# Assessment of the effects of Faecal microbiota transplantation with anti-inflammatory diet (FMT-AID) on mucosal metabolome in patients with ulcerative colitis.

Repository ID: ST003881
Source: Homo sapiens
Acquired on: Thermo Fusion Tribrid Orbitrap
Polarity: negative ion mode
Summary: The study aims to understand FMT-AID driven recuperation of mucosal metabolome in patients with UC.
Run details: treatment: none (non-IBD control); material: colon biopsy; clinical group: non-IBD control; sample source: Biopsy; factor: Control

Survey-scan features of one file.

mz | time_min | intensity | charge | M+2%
580.2359 | 11.69 | 7.6e4 | 1 | -
588.2459 | 11.69 | 1.9e4 | - | -
353.1431 | 11.71 | 2.4e5 | 1 | -
538.3523 | 11.71 | 1.1e5 | 1 | -
407.1901 | 11.71 | 8.2e4 | - | -
401.1487 | 11.71 | 7.7e4 | - | -
805.2212 | 11.71 | 5.6e4 | 1 | -
403.1441 | 11.71 | 2.9e4 | - | -
719.2747 | 11.71 | 2.9e4 | - | -
321.2051 | 11.71 | 2.9e4 | - | -
440.1515 | 11.71 | 2.7e4 | - | -
616.2856 | 11.71 | 2.7e4 | - | -
398.1407 | 11.71 | 2.6e4 | - | -
538.2690 | 11.71 | 2.5e4 | - | -
155.0016 | 11.71 | 2.5e4 | - | -
584.5269 | 11.71 | 2.2e4 | - | -
610.2681 | 11.71 | 2.2e4 | - | -
130.9468 | 11.71 | 2.1e4 | - | -
469.1353 | 11.71 | 1.6e4 | - | -
102.9378 | 11.71 | 1.5e4 | - | -
642.3635 | 11.71 | 1.4e4 | - | -
506.1971 | 11.74 | 1.2e5 | - | -
383.1759 | 11.74 | 5.6e4 | - | -
696.4325 | 11.74 | 3.9e4 | - | -
451.1639 | 11.74 | 2.6e4 | - | -
693.4133 | 11.74 | 2.5e4 | - | -
134.9216 | 11.74 | 2.2e4 | - | -
393.1724 | 11.74 | 2.1e4 | - | -
455.1955 | 11.74 | 2.0e4 | - | -
367.1982 | 11.74 | 1.6e4 | - | -
132.9423 | 11.77 | 7.9e4 | - | -
146.9232 | 11.77 | 7.0e4 | - | -
382.1459 | 11.77 | 6.6e4 | - | -
365.2469 | 11.77 | 6.1e4 | - | -
450.2812 | 11.77 | 4.1e4 | - | -
353.3067 | 11.77 | 3.2e4 | - | -
744.4244 | 11.77 | 3.2e4 | 1 | -
492.3469 | 11.77 | 2.9e4 | - | -
379.1566 | 11.77 | 2.8e4 | - | -
734.3955 | 11.77 | 2.3e4 | - | -
537.3270 | 11.77 | 1.5e4 | - | -
101.9336 | 11.80 | 2.7e5 | - | -
622.4098 | 11.80 | 1.8e5 | 1 | -
471.2427 | 11.80 | 1.4e5 | 1 | -
98.9391 | 11.80 | 1.2e5 | - | -
254.6231 | 11.80 | 1.2e5 | 2 | -
401.2914 | 11.80 | 1.0e5 | 1 | -
550.2251 | 11.80 | 9.6e4 | 1 | -
620.3554 | 11.80 | 8.4e4 | 1 | -
133.9234 | 11.80 | 8.2e4 | - | -
453.2324 | 11.80 | 8.2e4 | - | -
455.2480 | 11.80 | 8.1e4 | - | -
102.9319 | 11.80 | 6.9e4 | - | -
586.2746 | 11.80 | 5.9e4 | - | -
343.0729 | 11.80 | 5.3e4 | - | -
660.3698 | 11.80 | 4.9e4 | 1 | -
599.3213 | 11.80 | 4.7e4 | 1 | -
117.9360 | 11.80 | 4.4e4 | - | -
580.2577 | 11.80 | 3.9e4 | - | -
597.3057 | 11.80 | 3.8e4 | - | -
522.2847 | 11.80 | 3.1e4 | - | -
437.2231 | 11.80 | 2.4e4 | - | -
130.9469 | 11.80 | 2.3e4 | - | -
480.3457 | 11.80 | 2.1e4 | - | -
277.0043 | 11.80 | 2.1e4 | - | -
277.9966 | 11.80 | 2.0e4 | - | -
544.3357 | 11.80 | 1.7e4 | - | -
688.3433 | 11.80 | 1.7e4 | - | -
309.1751 | 11.80 | 1.7e4 | - | -
638.3143 | 11.80 | 1.7e4 | - | -
535.2772 | 11.80 | 1.6e4 | - | -
391.2628 | 11.83 | 7.2e4 | 1 | 31
508.2584 | 11.83 | 5.3e4 | 1 | -
511.2574 | 11.83 | 4.1e4 | - | -
319.2282 | 11.83 | 4.0e4 | - | -
564.3312 | 11.83 | 3.8e4 | - | -
512.2695 | 11.83 | 2.3e4 | - | -
506.3261 | 11.83 | 1.4e4 | - | -
524.3001 | 11.86 | 3.2e4 | - | -
436.1931 | 11.86 | 3.0e4 | - | -
327.1639 | 11.86 | 3.0e4 | - | -
423.1854 | 11.86 | 2.8e4 | - | -
130.9292 | 11.86 | 2.8e4 | - | -
372.1170 | 11.86 | 2.5e4 | - | -
574.4234 | 11.86 | 2.5e4 | - | -
365.1410 | 11.86 | 2.5e4 | - | -
179.0712 | 11.86 | 2.4e4 | - | -
203.0019 | 11.86 | 2.4e4 | - | -
162.9822 | 11.86 | 2.2e4 | - | -
188.9862 | 11.86 | 2.2e4 | - | -
514.2856 | 11.86 | 1.9e4 | - | -
339.1641 | 11.86 | 1.7e4 | - | -
426.1643 | 11.86 | 1.6e4 | - | -
231.9967 | 11.86 | 1.3e4 | - | -
276.0008 | 11.88 | 2.4e5 | - | -
532.3028 | 11.88 | 9.8e4 | 1 | -
151.0399 | 11.88 | 9.1e4 | - | -
135.0310 | 11.88 | 4.6e4 | - | -
528.2643 | 11.88 | 3.6e4 | - | -
788.5462 | 11.88 | 3.2e4 | 1 | -
564.2409 | 11.88 | 3.0e4 | - | -
372.9019 | 11.88 | 2.4e4 | - | -
262.9119 | 11.88 | 2.4e4 | - | -
159.9467 | 11.88 | 2.3e4 | - | -
522.2738 | 11.88 | 1.8e4 | - | -
390.8747 | 11.88 | 1.8e4 | - | -
345.1018 | 11.88 | 1.6e4 | - | -
600.2905 | 11.88 | 1.5e4 | - | -
288.6169 | 11.88 | 1.5e4 | - | -
498.2907 | 11.88 | 1.3e4 | - | -
510.2538 | 11.91 | 1.6e5 | - | -
260.9164 | 11.91 | 6.5e4 | - | -
304.9142 | 11.91 | 5.8e4 | - | -
534.3572 | 11.91 | 5.3e4 | 1 | -
110.9757 | 11.91 | 3.9e4 | - | -
115.9188 | 11.91 | 3.8e4 | - | -
131.9154 | 11.91 | 3.3e4 | - | -
396.8915 | 11.91 | 2.6e4 | - | -
171.9468 | 11.91 | 1.9e4 | - | -
484.2377 | 11.91 | 1.8e4 | - | -
618.3786 | 11.91 | 1.8e4 | - | -
310.9313 | 11.94 | 1.2e5 | - | -
146.9232 | 11.94 | 7.9e4 | - | -
175.9592 | 11.94 | 4.9e4 | - | -
198.9315 | 11.94 | 4.9e4 | - | -
168.9892 | 11.94 | 3.9e4 | - | -
260.9023 | 11.94 | 3.8e4 | - | -
322.8871 | 11.94 | 3.8e4 | - | -
207.0121 | 11.94 | 3.7e4 | - | -
148.9186 | 11.94 | 3.0e4 | - | -
288.9367 | 11.94 | 2.6e4 | - | -
209.9189 | 11.94 | 1.8e4 | - | -
85.9463 | 11.94 | 1.5e4 | - | -
170.8331 | 11.97 | 2.2e5 | - | -
129.9362 | 11.97 | 2.0e5 | - | -
168.8361 | 11.97 | 1.4e5 | - | -
172.8301 | 11.97 | 1.0e5 | - | -
208.9214 | 11.97 | 4.6e4 | - | -
102.9334 | 11.97 | 3.4e4 | - | -
148.9388 | 11.97 | 3.1e4 | - | -
136.8719 | 11.97 | 2.6e4 | - | -
134.8750 | 11.97 | 2.1e4 | - | -
330.8995 | 11.97 | 2.1e4 | - | -
318.8753 | 11.97 | 1.7e4 | - | -
174.8274 | 11.97 | 1.6e4 | - | -
180.8618 | 11.97 | 1.5e4 | - | -
426.2268 | 11.97 | 1.4e4 | - | -
243.9470 | 11.97 | 1.4e4 | - | -
309.1019 | 11.97 | 1.4e4 | - | -
192.9288 | 12.00 | 1.7e5 | - | -
134.8658 | 12.00 | 3.9e4 | - | -
174.8289 | 12.00 | 3.3e4 | - | -
284.8779 | 12.00 | 3.2e4 | - | -
172.8318 | 12.00 | 2.5e4 | - | -
367.1589 | 12.00 | 2.4e4 | - | -
257.0491 | 12.00 | 2.4e4 | - | -
212.9792 | 12.00 | 2.2e4 | - | -
182.8998 | 12.00 | 2.0e4 | - | -
328.8899 | 12.00 | 1.8e4 | - | -
115.9246 | 12.00 | 1.7e4 | - | -
507.1998 | 12.00 | 1.5e4 | - | -
501.2824 | 12.00 | 1.5e4 | - | -
266.9192 | 12.00 | 1.4e4 | - | -
201.8588 | 12.00 | 1.4e4 | - | -
146.9612 | 12.03 | 8.6e4 | - | -
136.8629 | 12.03 | 7.5e4 | - | -
191.9187 | 12.03 | 7.4e4 | - | -
185.9111 | 12.03 | 5.4e4 | - | -
124.8944 | 12.03 | 3.2e4 | - | -
259.9338 | 12.03 | 3.2e4 | - | -
243.0332 | 12.03 | 2.8e4 | - | -
188.9027 | 12.03 | 2.5e4 | - | -
153.0192 | 12.03 | 2.1e4 | - | -
176.9601 | 12.03 | 2.1e4 | - | -
440.8897 | 12.03 | 2.0e4 | - | -
197.0090 | 12.03 | 1.8e4 | - | -
268.8685 | 12.03 | 1.8e4 | - | -
520.2679 | 12.03 | 1.5e4 | - | -
327.9214 | 12.03 | 1.5e4 | - | -
97.9312 | 12.03 | 1.5e4 | - | -
191.9461 | 12.06 | 1.2e5 | - | -
343.0033 | 12.06 | 7.4e4 | 1 | -
378.9189 | 12.06 | 5.9e4 | - | -
137.8916 | 12.06 | 2.6e4 | - | -
315.9747 | 12.06 | 2.6e4 | - | -
181.9173 | 12.06 | 2.6e4 | - | -
446.9064 | 12.06 | 2.5e4 | - | -
130.9366 | 12.06 | 2.5e4 | - | -
115.9236 | 12.06 | 2.5e4 | - | -
230.8695 | 12.06 | 2.2e4 | - | -
243.8994 | 12.06 | 2.0e4 | - | -
237.9243 | 12.06 | 1.9e4 | - | -
217.9010 | 12.06 | 1.8e4 | - | -
171.8314 | 12.06 | 1.8e4 | - | -
136.9321 | 12.06 | 1.5e4 | - | -
99.9257 | 12.08 | 2.9e5 | 1 | -
173.9260 | 12.08 | 2.3e5 | - | -
136.8915 | 12.08 | 2.3e5 | - | -
114.9341 | 12.08 | 1.9e5 | - | -
215.9217 | 12.08 | 1.7e5 | - | -
145.9234 | 12.08 | 8.0e4 | - | -
135.8946 | 12.08 | 7.8e4 | - | -
194.9242 | 12.08 | 6.2e4 | - | -
200.8587 | 12.08 | 5.4e4 | - | -
199.8509 | 12.08 | 4.2e4 | - | -
178.9488 | 12.08 | 3.9e4 | - | -
216.8537 | 12.08 | 3.9e4 | - | -
291.7858 | 12.08 | 3.4e4 | - | -
293.7829 | 12.08 | 3.4e4 | - | -
161.9134 | 12.08 | 3.1e4 | - | -
177.9029 | 12.08 | 2.5e4 | - | -
249.8435 | 12.08 | 2.4e4 | - | -
219.8328 | 12.08 | 2.2e4 | - | -
331.8464 | 12.08 | 2.1e4 | - | -
216.9218 | 12.08 | 2.0e4 | - | -
189.8612 | 12.08 | 1.8e4 | - | -
229.8924 | 12.08 | 1.6e4 | - | -
520.1331 | 12.08 | 1.6e4 | - | -
98.9489 | 12.08 | 1.6e4 | - | -
298.9846 | 12.08 | 1.5e4 | - | -
161.9027 | 12.08 | 1.5e4 | - | -
209.9489 | 12.08 | 1.4e4 | - | -
163.8972 | 12.11 | 2.4e5 | - | -
119.9073 | 12.11 | 2.0e5 | - | -
271.8351 | 12.11 | 1.7e5 | - | -
155.8654 | 12.11 | 1.4e5 | - | -
101.9412 | 12.11 | 7.3e4 | - | -
121.9044 | 12.11 | 6.5e4 | - | -
115.9230 | 12.11 | 5.4e4 | - | -
328.9040 | 12.11 | 5.3e4 | - | -
242.9759 | 12.11 | 3.6e4 | - | -
132.9000 | 12.11 | 3.6e4 | - | -
142.9288 | 12.11 | 3.6e4 | - | -
345.0190 | 12.11 | 3.0e4 | - | -
164.8974 | 12.11 | 2.6e4 | - | -
174.9263 | 12.11 | 2.2e4 | - | -
347.0347 | 12.11 | 1.8e4 | - | -
364.1255 | 12.11 | 1.8e4 | - | -
345.8620 | 12.11 | 1.7e4 | - | -
138.8898 | 12.11 | 1.6e4 | - | -
270.8621 | 12.11 | 1.6e4 | - | -
129.9756 | 12.14 | 2.7e5 | - | -
153.8684 | 12.14 | 2.3e5 | - | -
165.8942 | 12.14 | 7.8e4 | - | -
435.2509 | 12.14 | 6.2e4 | - | -
154.8685 | 12.14 | 2.2e4 | - | -
374.2453 | 12.14 | 1.7e4 | - | -
156.8656 | 12.14 | 1.5e4 | - | -
269.8381 | 12.17 | 1.7e5 | - | -
160.8418 | 12.17 | 1.7e5 | - | -
140.9859 | 12.17 | 1.1e5 | - | -
316.9481 | 12.17 | 7.0e4 | - | -
273.8321 | 12.17 | 5.4e4 | - | -
300.9025 | 12.17 | 4.0e4 | - | -
246.8865 | 12.17 | 3.6e4 | - | -
194.9057 | 12.17 | 3.4e4 | - | -
530.3023 | 12.17 | 3.0e4 | - | -
421.2542 | 12.17 | 2.7e4 | - | -
213.8797 | 12.17 | 2.4e4 | - | -
384.9359 | 12.17 | 2.4e4 | - | -
120.9075 | 12.17 | 2.1e4 | - | -
374.9068 | 12.17 | 1.4e4 | - | -
302.8994 | 12.17 | 1.3e4 | - | -
201.9060 | 12.20 | 3.8e4 | - | -
329.8494 | 12.20 | 3.1e4 | - | -
368.8900 | 12.20 | 2.3e4 | - | -
306.0768 | 12.20 | 2.2e4 | - | -
83.9307 | 12.20 | 2.1e4 | - | -
150.8894 | 12.20 | 1.8e4 | - | -
128.8779 | 12.23 | 2.6e5 | - | -
189.8580 | 12.23 | 2.4e5 | - | -
135.0309 | 12.23 | 1.7e5 | - | -
233.8611 | 12.23 | 1.6e5 | - | -
178.9776 | 12.23 | 1.6e5 | - | -
124.0072 | 12.23 | 1.6e5 | - | -
155.8739 | 12.23 | 1.3e5 | - | -
226.9660 | 12.23 | 1.2e5 | - | -
235.8581 | 12.23 | 1.1e5 | - | -
173.8942 | 12.23 | 1.0e5 | - | -
279.8668 | 12.23 | 9.7e4 | - | -
243.0623 | 12.23 | 9.5e4 | - | -
179.0559 | 12.23 | 8.6e4 | - | -
267.0736 | 12.23 | 8.5e4 | - | -
243.8899 | 12.23 | 7.8e4 | - | -
215.0327 | 12.23 | 6.6e4 | - | -
192.9933 | 12.23 | 5.8e4 | - | -
289.0680 | 12.23 | 5.7e4 | - | -
130.9834 | 12.23 | 4.8e4 | - | -
189.9314 | 12.23 | 4.7e4 | - | -
152.0021 | 12.23 | 4.6e4 | - | -
214.0484 | 12.23 | 4.1e4 | - | -
294.9536 | 12.23 | 4.1e4 | - | -
253.9189 | 12.23 | 4.0e4 | - | -
289.8955 | 12.23 | 3.3e4 | - | -
270.9710 | 12.23 | 3.1e4 | - | -
150.9826 | 12.23 | 2.9e4 | - | -
152.9783 | 12.23 | 2.4e4 | - | -
175.9685 | 12.23 | 2.3e4 | - | -
437.2409 | 12.23 | 2.3e4 | - | -
245.8870 | 12.23 | 2.3e4 | - | -
362.9412 | 12.23 | 2.2e4 | - | -
145.9415 | 12.23 | 2.1e4 | - | -
169.0141 | 12.23 | 1.8e4 | - | -
237.8553 | 12.23 | 1.6e4 | - | -
116.0715 | 12.23 | 1.5e4 | - | -
339.8781 | 12.23 | 1.5e4 | - | -
228.9635 | 12.23 | 1.5e4 | - | -
128.9594 | 12.26 | 8.5e4 | - | -
148.9496 | 12.26 | 5.8e4 | - | -
264.9346 | 12.26 | 2.4e4 | - | -
216.9371 | 12.26 | 2.2e4 | - | -
150.9466 | 12.26 | 2.1e4 | - | -
136.8942 | 12.26 | 1.8e4 | - | -
179.9025 | 12.26 | 1.6e4 | - | -
174.0018 | 12.26 | 1.5e4 | - | -
257.9191 | 12.26 | 1.4e4 | - | -
296.8905 | 12.26 | 1.3e4 | - | -
248.9606 | 12.29 | 1.7e5 | - | -
166.9242 | 12.29 | 8.7e4 | - | -
232.9147 | 12.29 | 5.7e4 | - | -
228.9602 | 12.29 | 3.0e4 | - | -
230.9558 | 12.29 | 1.4e4 | - | -
164.9271 | 12.32 | 2.8e5 | - | -
207.9674 | 12.32 | 3.8e4 | - | -
251.8717 | 12.32 | 1.3e4 | - | -
119.9468 | 12.35 | 1.3e5 | - | -
180.9730 | 12.35 | 1.3e5 | - | -
281.8638 | 12.35 | 6.1e4 | - | -
121.9439 | 12.35 | 4.4e4 | - | -
154.8983 | 12.35 | 3.6e4 | - | -
118.9325 | 12.35 | 2.7e4 | - | -
170.9441 | 12.35 | 1.8e4 | - | -
332.9221 | 12.35 | 1.7e4 | - | -
112.9874 | 12.35 | 1.6e4 | - | -
184.9158 | 12.38 | 4.7e4 | - | -
306.9194 | 12.38 | 3.7e4 | - | -
114.9896 | 12.38 | 1.6e4 | - | -
256.9553 | 12.41 | 4.0e4 | - | -
238.9318 | 12.44 | 5.3e4 | - | -
157.8993 | 12.47 | 2.6e4 | - | -
271.9296 | 12.47 | 1.9e4 | - | -
234.9118 | 12.47 | 1.8e4 | - | -
238.9368 | 12.47 | 1.8e4 | - | -
357.9221 | 12.47 | 1.4e4 | - | -
322.1147 | 12.47 | 1.4e4 | - | -
203.8863 | 12.50 | 1.6e5 | - | -
169.8337 | 12.50 | 1.5e5 | - | -
167.8366 | 12.50 | 1.3e5 | - | -
191.8603 | 12.50 | 1.0e5 | - | -
193.8574 | 12.50 | 1.0e5 | - | -
92.9279 | 12.50 | 9.1e4 | - | -
490.8180 | 12.50 | 3.3e4 | - | -
131.9514 | 12.50 | 2.1e4 | - | -
257.0070 | 12.50 | 1.8e4 | - | -
159.8964 | 12.50 | 1.7e4 | - | -
176.8840 | 12.50 | 1.6e4 | - | -
171.8317 | 12.52 | 5.6e4 | - | -
354.0618 | 12.52 | 1.9e4 | - | -
173.8290 | 12.52 | 1.5e4 | - | -
128.0352 | 12.55 | 1.8e5 | - | -
267.0738 | 12.55 | 8.5e4 | - | -
289.0682 | 12.55 | 4.5e4 | - | -
151.0260 | 12.55 | 4.1e4 | - | -
145.0617 | 12.55 | 2.3e4 | - | -
157.8724 | 12.55 | 2.1e4 | - | -
126.8809 | 12.58 | 3.0e5 | - | -
189.8581 | 12.58 | 2.9e5 | - | -
128.8780 | 12.58 | 2.0e5 | - | -
136.9097 | 12.58 | 1.9e5 | - | -
258.9162 | 12.58 | 1.8e5 | - | -
197.8898 | 12.58 | 1.5e5 | - | -
102.9488 | 12.58 | 1.3e5 | - | -
182.8967 | 12.58 | 1.3e5 | - | -
158.8467 | 12.58 | 9.4e4 | - | -
326.9038 | 12.58 | 8.7e4 | - | -
159.8786 | 12.58 | 8.2e4 | - | -
146.0458 | 12.58 | 7.4e4 | - | -
141.8680 | 12.58 | 7.1e4 | - | -
207.9187 | 12.58 | 6.7e4 | - | -
138.9067 | 12.58 | 6.2e4 | - | -
173.8942 | 12.58 | 6.1e4 | - | -
188.9331 | 12.58 | 5.0e4 | - | -
138.8600 | 12.58 | 4.9e4 | - | -
320.8867 | 12.58 | 4.9e4 | - | -
161.8756 | 12.58 | 4.8e4 | - | -
175.8913 | 12.58 | 4.2e4 | - | -
240.9110 | 12.58 | 4.1e4 | - | -
166.8331 | 12.58 | 4.1e4 | - | -
248.8874 | 12.58 | 4.0e4 | - | -
143.8651 | 12.58 | 3.7e4 | - | -
161.8424 | 12.58 | 3.6e4 | - | -
104.9280 | 12.58 | 3.4e4 | - | -
144.9432 | 12.58 | 2.7e4 | - | -
92.9199 | 12.58 | 2.6e4 | - | -
229.9161 | 12.58 | 2.2e4 | - | -
132.0301 | 12.58 | 2.1e4 | - | -
185.8657 | 12.58 | 2.1e4 | - | -
310.8580 | 12.58 | 1.8e4 | - | -
290.8541 | 12.58 | 1.8e4 | - | -
137.9620 | 12.58 | 1.6e4 | - | -
